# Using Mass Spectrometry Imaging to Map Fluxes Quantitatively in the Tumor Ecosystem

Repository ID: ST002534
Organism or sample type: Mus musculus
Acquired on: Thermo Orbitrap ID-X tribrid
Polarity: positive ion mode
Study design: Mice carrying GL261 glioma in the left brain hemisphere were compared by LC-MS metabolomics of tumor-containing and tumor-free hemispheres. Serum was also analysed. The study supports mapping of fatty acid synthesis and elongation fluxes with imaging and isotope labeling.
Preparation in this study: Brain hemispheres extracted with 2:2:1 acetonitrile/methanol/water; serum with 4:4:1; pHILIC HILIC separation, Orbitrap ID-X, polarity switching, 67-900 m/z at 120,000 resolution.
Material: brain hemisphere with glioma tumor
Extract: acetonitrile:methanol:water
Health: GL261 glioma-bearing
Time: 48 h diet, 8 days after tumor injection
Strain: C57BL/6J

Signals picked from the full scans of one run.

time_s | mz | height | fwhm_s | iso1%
808 | 105.055 | 4.7e3 | 33 | -
808 | 188.070 | 4.7e3 | 35 | -
808 | 200.957 | 2.8e3 | 8 | -
808 | 124.087 | 2.5e3 | 21 | -
808 | 97.065 | 2.2e3 | 12 | -
808 | 75.055 | 2.2e3 | 19 | -
808 | 106.086 | 1.7e3 | 57 | -
810 | 266.866 | 7.0e4 | 10 | -
810 | 306.858 | 5.3e4 | 8 | -
810 | 258.891 | 4.0e4 | 10 | -
810 | 123.055 | 3.4e4 | 41 | -
810 | 78.956 | 3.3e4 | 10 | -
810 | 84.911 | 3.0e4 | 14 | -
810 | 372.830 | 2.7e4 | 10 | -
810 | 318.829 | 2.1e4 | 10 | -
810 | 388.804 | 2.0e4 | 8 | -
810 | 358.821 | 1.3e4 | 8 | -
810 | 268.864 | 8.9e3 | 10 | -
810 | 308.856 | 8.9e3 | 8 | -
810 | 428.796 | 8.0e3 | 6 | -
810 | 103.075 | 6.9e3 | 14 | -
810 | 84.910 | 6.2e3 | 14 | -
810 | 250.047 | 5.8e3 | 8 | -
810 | 83.060 | 5.1e3 | 15 | -
810 | 139.123 | 5.1e3 | 8 | -
810 | 132.102 | 4.8e3 | 15 | -
810 | 350.848 | 4.6e3 | 8 | -
810 | 99.055 | 4.0e3 | 20 | -
810 | 434.855 | 4.0e3 | 8 | -
810 | 116.143 | 3.5e3 | 27 | -
810 | 260.889 | 3.3e3 | 8 | -
810 | 127.050 | 2.2e3 | 105 | -
810 | 193.133 | 1.7e3 | 23 | -
812 | 250.051 | 7.9e4 | 14 | 8
812 | 282.840 | 5.8e4 | 12 | -
812 | 158.961 | 4.5e4 | 8 | -
812 | 236.909 | 4.5e4 | 14 | -
812 | 200.894 | 4.2e4 | 10 | -
812 | 322.832 | 3.8e4 | 8 | -
812 | 212.092 | 3.4e4 | 16 | 10
